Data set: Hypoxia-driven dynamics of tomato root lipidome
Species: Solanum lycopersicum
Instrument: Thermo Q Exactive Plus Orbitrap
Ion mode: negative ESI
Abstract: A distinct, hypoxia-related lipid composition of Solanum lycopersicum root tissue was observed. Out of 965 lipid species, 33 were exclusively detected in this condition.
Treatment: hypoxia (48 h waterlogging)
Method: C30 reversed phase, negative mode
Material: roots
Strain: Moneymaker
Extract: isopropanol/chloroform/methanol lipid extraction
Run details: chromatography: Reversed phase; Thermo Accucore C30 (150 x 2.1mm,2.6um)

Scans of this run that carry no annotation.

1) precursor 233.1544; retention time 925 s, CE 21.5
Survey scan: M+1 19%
{"data": [[52.9698, 1], [83.0487, 2], [97.0643, 1], [159.0648, 2], [188.9408, 1], [201.9397, 1], [233.1541, 100]]}

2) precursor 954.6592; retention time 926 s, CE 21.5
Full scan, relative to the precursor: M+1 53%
{"data": [[200.1482, 2], [277.2173, 40], [279.2046, 4], [279.2330, 41], [474.2646, 3], [476.2801, 3], [736.4921, 100], [737.5105, 3], [778.5430, 2], [933.9517, 2]]}

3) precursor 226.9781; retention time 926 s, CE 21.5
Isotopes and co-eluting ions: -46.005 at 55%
{"data": [[112.9841, 100], [209.1184, 9]]}

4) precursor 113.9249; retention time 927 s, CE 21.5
{"data": [[57.0331, 2], [68.9942, 73], [69.9976, 72], [70.0283, 2], [97.9298, 10], [113.9249, 100]]}

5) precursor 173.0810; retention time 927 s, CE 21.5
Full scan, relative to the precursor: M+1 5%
{"data": [[59.0122, 6], [99.9243, 12], [100.9320, 4], [111.0802, 64], [115.9194, 12], [116.9274, 15], [127.1110, 4], [129.0543, 4], [129.0908, 7], [129.9349, 2], [173.0810, 100]]}

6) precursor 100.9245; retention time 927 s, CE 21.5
{"data": [[99.9243, 37], [100.9246, 34], [100.9322, 100], [100.9669, 1], [101.0225, 1]]}

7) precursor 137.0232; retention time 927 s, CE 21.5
{"data": [[93.0331, 100], [108.0203, 12], [137.0231, 71]]}

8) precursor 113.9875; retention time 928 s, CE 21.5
{"data": [[58.0433, 2], [59.0488, 2], [61.0238, 2], [68.9943, 100], [69.9976, 82], [97.9298, 18], [113.9876, 21]]}

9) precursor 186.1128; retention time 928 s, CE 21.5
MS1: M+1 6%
{"data": [[50.0650, 2], [54.0363, 1], [125.0958, 64], [129.8546, 2], [142.8966, 8], [158.8919, 12], [186.1127, 100]]}

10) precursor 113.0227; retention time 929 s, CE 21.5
{"data": [[59.0488, 1], [68.9942, 100]]}

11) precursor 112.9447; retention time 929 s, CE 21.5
{"data": [[59.0487, 1], [68.9942, 100]]}

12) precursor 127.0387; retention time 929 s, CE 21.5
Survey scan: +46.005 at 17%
{"data": [[65.9734, 29], [76.8935, 32], [83.0487, 100], [127.0383, 61]]}

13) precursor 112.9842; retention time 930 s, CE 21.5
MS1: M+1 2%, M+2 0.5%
{"data": [[59.0487, 1], [68.9942, 100], [112.9842, 9]]}

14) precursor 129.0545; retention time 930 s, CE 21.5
{"data": [[85.0280, 100], [99.9245, 22], [101.0231, 40], [129.0546, 26]]}

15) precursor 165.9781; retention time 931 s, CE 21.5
{"data": [[59.9760, 3], [69.0062, 92], [122.0600, 6], [142.8599, 4], [165.9780, 100]]}

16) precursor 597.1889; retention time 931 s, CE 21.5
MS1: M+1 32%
{"data": [[100.9320, 19], [112.9841, 12], [115.9193, 40], [158.9744, 100], [177.0920, 4]]}

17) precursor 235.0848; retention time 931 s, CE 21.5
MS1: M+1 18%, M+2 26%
{"data": [[90.9322, 73], [102.9326, 25], [103.9186, 39], [106.9273, 34], [128.9843, 37], [145.0155, 100], [146.9587, 76], [151.1944, 19], [173.0109, 46], [210.0102, 24]]}

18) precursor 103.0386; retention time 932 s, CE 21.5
{"data": [[57.0331, 100], [59.0486, 25], [100.9245, 20], [103.0384, 36]]}

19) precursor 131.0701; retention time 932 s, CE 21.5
{"data": [[55.9547, 14], [85.0642, 39], [87.0436, 100], [99.9243, 45], [113.0226, 12], [113.9249, 82], [131.0699, 76]]}

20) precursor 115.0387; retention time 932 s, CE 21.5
{"data": [[61.0717, 3], [68.9942, 48], [69.0603, 66], [69.0644, 9], [97.9298, 11], [99.9243, 100]]}

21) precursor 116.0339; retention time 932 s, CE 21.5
{"data": [[73.0279, 5], [97.9302, 4], [99.9243, 100], [100.9245, 4]]}

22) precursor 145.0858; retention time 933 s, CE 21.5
{"data": [[50.0557, 1], [83.0487, 9], [99.0799, 4], [99.9242, 5], [100.9322, 41], [100.9594, 1], [101.0594, 10], [101.9322, 4], [115.9193, 100], [116.9192, 12], [116.9272, 5], [145.0858, 8]]}

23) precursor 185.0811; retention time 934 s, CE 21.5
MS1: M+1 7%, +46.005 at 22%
{"data": [[83.0491, 6], [97.0644, 11], [123.0806, 13], [125.0957, 23], [140.8990, 37], [141.0910, 100], [156.8937, 84], [185.0813, 80]]}

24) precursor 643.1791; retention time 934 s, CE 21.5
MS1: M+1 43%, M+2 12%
{"data": [[64.0186, 8], [100.9320, 16], [115.9196, 46], [158.9742, 100], [161.0496, 9], [262.7603, 9], [362.3763, 8]]}

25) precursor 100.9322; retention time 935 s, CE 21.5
{"data": [[99.9243, 37], [100.9246, 37], [100.9321, 100], [101.0226, 1], [101.0593, 1]]}

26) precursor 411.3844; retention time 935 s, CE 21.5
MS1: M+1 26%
{"data": [[70.7907, 1], [411.3843, 100]]}

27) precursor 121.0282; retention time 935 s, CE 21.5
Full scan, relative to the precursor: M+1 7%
{"data": [[58.9681, 2], [70.8948, 13], [94.0283, 6], [99.8877, 3], [121.0281, 100]]}

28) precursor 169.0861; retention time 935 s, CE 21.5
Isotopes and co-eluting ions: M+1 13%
{"data": [[65.0343, 3], [71.0485, 9], [84.0177, 4], [97.0642, 8], [125.0595, 12], [125.0959, 100], [141.0902, 4], [158.8719, 4], [169.0860, 52]]}

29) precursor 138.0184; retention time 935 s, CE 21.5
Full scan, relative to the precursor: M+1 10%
{"data": [[69.0009, 80], [94.0283, 4], [108.0203, 13], [111.0076, 4], [138.0184, 100]]}

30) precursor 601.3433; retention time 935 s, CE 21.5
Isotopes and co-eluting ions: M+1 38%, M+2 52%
{"data": [[54.9486, 2], [62.9848, 2], [228.2884, 2], [241.3065, 2], [517.2751, 3], [519.3226, 3], [565.2769, 3], [565.3665, 100], [565.4562, 2]]}

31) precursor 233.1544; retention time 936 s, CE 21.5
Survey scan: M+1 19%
{"data": [[66.0395, 1], [68.0202, 1], [71.0918, 2], [71.0958, 3], [83.0486, 2], [132.8717, 1], [159.0649, 2], [188.9415, 2], [218.9646, 1], [233.1541, 100]]}

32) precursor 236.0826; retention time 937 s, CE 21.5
{"data": [[59.9389, 11], [91.9299, 24], [103.9188, 29], [174.0084, 21], [176.0245, 88], [178.0402, 100], [190.9272, 12], [236.0826, 26]]}

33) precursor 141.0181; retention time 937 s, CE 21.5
{"data": [[62.9910, 12], [66.2297, 14], [70.5197, 100], [70.9389, 12], [74.5882, 12], [109.3102, 11]]}

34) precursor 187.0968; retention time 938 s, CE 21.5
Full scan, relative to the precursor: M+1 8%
{"data": [[59.0121, 3], [67.9789, 1], [97.0640, 1], [125.0595, 1], [125.0958, 45], [126.0993, 2], [142.8970, 3], [143.0701, 2], [143.8977, 5], [156.1567, 1], [158.8917, 5], [159.8921, 7], [169.0863, 2], [187.0969, 100]]}

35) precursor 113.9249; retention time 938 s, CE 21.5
{"data": [[57.0329, 3], [59.0486, 4], [68.9942, 100], [69.9976, 83], [70.0285, 2], [90.8947, 2], [97.9298, 6], [113.9248, 51]]}

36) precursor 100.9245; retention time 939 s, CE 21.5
{"data": [[99.9243, 38], [100.9245, 35], [100.9321, 100], [101.0229, 3]]}

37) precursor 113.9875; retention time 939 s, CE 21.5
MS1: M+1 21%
{"data": [[57.0332, 2], [59.0488, 4], [68.9942, 100], [69.9976, 86], [97.9298, 5], [108.9179, 2], [113.9877, 17]]}

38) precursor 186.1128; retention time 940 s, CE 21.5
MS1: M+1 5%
{"data": [[69.9958, 2], [125.0959, 64], [142.1221, 2], [142.8968, 6], [158.8921, 12], [169.0860, 3], [186.1127, 100]]}

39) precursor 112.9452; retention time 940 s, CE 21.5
{"data": [[59.0488, 1], [68.9942, 100]]}

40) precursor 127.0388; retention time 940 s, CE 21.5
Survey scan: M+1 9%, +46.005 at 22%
{"data": [[66.9929, 27], [83.0487, 100], [127.0393, 63]]}

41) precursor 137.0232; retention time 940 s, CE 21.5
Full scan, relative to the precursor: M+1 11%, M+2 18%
{"data": [[51.0224, 11], [93.0330, 95], [137.0232, 100]]}

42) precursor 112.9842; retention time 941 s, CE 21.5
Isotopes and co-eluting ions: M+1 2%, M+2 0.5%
{"data": [[59.0488, 1], [68.9942, 100], [112.9843, 9]]}

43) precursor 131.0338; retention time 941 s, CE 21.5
{"data": [[68.9816, 8], [69.0331, 9], [85.0643, 26], [87.0436, 100], [99.9243, 15], [113.9248, 63], [131.0336, 59]]}

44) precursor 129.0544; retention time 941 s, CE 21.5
{"data": [[76.9562, 17], [84.9836, 34], [85.0279, 100], [99.9242, 22], [101.0229, 31], [129.0542, 33]]}

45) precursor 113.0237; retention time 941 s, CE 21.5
{"data": [[59.0487, 1], [68.9942, 100]]}

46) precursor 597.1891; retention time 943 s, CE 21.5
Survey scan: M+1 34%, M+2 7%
{"data": [[55.9454, 2], [100.9322, 16], [112.9844, 14], [115.9195, 39], [158.9745, 100], [178.1125, 2]]}

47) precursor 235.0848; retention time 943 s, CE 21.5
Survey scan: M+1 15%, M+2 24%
{"data": [[63.8902, 16], [70.9441, 100], [90.9320, 37], [95.0008, 15], [102.9321, 34], [103.9187, 28], [128.9844, 24], [145.0159, 83], [146.9585, 54], [167.9259, 18], [173.0111, 21], [178.0398, 20], [202.9385, 32]]}

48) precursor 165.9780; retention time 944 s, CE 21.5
{"data": [[71.0958, 15], [165.9781, 100]]}

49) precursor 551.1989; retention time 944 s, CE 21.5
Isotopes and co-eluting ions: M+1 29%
{"data": [[53.5352, 1], [67.1561, 1], [68.9942, 11], [70.8623, 9], [107.4875, 1], [112.9842, 100], [255.4370, 1], [258.9370, 1]]}

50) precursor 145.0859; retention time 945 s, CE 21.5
{"data": [[83.0487, 8], [99.0800, 4], [99.9245, 7], [100.9322, 40], [101.0594, 9], [101.9322, 5], [115.9194, 100], [116.9195, 11], [116.9273, 4], [145.0860, 5]]}

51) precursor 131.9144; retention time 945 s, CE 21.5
{"data": [[66.9539, 1], [87.0915, 2], [99.9243, 7], [100.9321, 7], [115.9193, 100]]}

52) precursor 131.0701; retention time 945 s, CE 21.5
{"data": [[60.0735, 9], [67.9571, 10], [85.0644, 31], [87.0437, 83], [99.9244, 41], [113.9250, 100], [131.0702, 56]]}

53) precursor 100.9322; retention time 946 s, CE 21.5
{"data": [[99.9243, 34], [100.9246, 35], [100.9322, 100], [101.0229, 1]]}

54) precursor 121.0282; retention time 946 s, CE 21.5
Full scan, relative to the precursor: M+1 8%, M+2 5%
{"data": [[50.9785, 2], [70.8960, 11], [94.0283, 6], [121.0282, 100]]}

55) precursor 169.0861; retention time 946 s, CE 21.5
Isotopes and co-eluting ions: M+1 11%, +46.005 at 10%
{"data": [[71.0486, 7], [83.0489, 3], [97.0643, 9], [123.0806, 3], [125.0596, 9], [125.0959, 100], [169.0860, 45]]}

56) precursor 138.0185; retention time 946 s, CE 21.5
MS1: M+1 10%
{"data": [[56.9531, 3], [70.0928, 2], [108.0201, 8], [138.0184, 100]]}

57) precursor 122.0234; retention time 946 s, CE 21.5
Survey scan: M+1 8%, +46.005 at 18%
{"data": [[61.7154, 5], [70.5691, 27], [94.0283, 32], [97.2667, 5], [108.2568, 4], [122.0235, 100]]}

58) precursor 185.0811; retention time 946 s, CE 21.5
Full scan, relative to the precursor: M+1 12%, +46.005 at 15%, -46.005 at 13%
{"data": [[86.9042, 6], [97.0642, 6], [113.0964, 7], [123.0800, 7], [125.0960, 25], [127.8883, 8], [138.8900, 9], [140.8986, 63], [141.0909, 92], [156.8938, 100], [185.0810, 76]]}

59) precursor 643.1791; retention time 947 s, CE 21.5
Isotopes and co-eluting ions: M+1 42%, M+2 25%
{"data": [[52.9401, 3], [100.9319, 15], [115.9193, 44], [158.9744, 100], [196.1127, 3], [483.3227, 4], [492.5099, 4], [581.1735, 4]]}

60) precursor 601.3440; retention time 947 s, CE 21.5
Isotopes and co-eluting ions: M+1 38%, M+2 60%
{"data": [[112.9844, 10], [274.8192, 5], [428.2593, 6], [446.5444, 5], [565.3665, 100], [598.9513, 5]]}

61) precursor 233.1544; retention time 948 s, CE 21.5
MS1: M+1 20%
{"data": [[83.0487, 2], [97.0644, 1], [159.0650, 2], [180.1306, 1], [188.9419, 3], [200.9393, 1], [233.1540, 100]]}

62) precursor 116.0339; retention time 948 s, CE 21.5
{"data": [[70.8979, 6], [99.9243, 100], [100.9245, 5]]}

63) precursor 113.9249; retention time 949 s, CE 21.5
{"data": [[57.0329, 2], [59.0488, 2], [68.9942, 100], [69.9976, 84], [97.9300, 10], [112.1494, 2], [113.9249, 89]]}

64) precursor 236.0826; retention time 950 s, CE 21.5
{"data": [[58.9311, 7], [91.9297, 21], [103.9188, 27], [107.9251, 10], [135.9927, 12], [145.9297, 14], [162.8925, 9], [174.0087, 32], [176.0244, 74], [178.0400, 100], [203.9408, 12], [236.0823, 24]]}

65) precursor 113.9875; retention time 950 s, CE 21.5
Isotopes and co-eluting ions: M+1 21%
{"data": [[57.0329, 2], [59.0486, 3], [68.9942, 100], [69.9976, 82], [70.0282, 2], [97.9297, 14], [113.9876, 15]]}

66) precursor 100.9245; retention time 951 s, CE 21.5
{"data": [[71.0570, 9], [72.9474, 2], [75.9557, 1], [100.9246, 100]]}

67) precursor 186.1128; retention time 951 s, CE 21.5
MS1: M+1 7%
{"data": [[65.0348, 2], [125.0958, 64], [127.8882, 4], [139.8885, 4], [141.9042, 5], [142.8969, 9], [158.8918, 12], [186.1127, 100]]}

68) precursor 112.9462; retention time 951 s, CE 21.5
{"data": [[59.0487, 1], [68.9942, 100]]}

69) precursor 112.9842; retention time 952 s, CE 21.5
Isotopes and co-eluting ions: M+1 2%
{"data": [[59.0487, 1], [68.9942, 100], [112.9842, 10]]}

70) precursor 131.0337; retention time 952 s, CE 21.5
{"data": [[55.0351, 8], [63.9908, 11], [85.0644, 41], [87.0436, 65], [99.9242, 45], [113.9249, 100], [131.0338, 38]]}

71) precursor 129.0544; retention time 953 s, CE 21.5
{"data": [[85.0281, 100], [99.9244, 40], [101.0228, 53], [129.0547, 48]]}

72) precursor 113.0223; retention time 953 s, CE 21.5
{"data": [[59.0488, 1], [68.9942, 100]]}

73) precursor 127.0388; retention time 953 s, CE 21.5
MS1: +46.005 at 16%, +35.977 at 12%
{"data": [[70.5190, 100], [83.0487, 45], [127.0387, 19]]}

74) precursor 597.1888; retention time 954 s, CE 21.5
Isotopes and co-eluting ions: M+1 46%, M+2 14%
{"data": [[68.9943, 2], [100.9322, 16], [112.9843, 10], [115.9194, 38], [158.9744, 100], [329.7811, 2], [387.3815, 2]]}
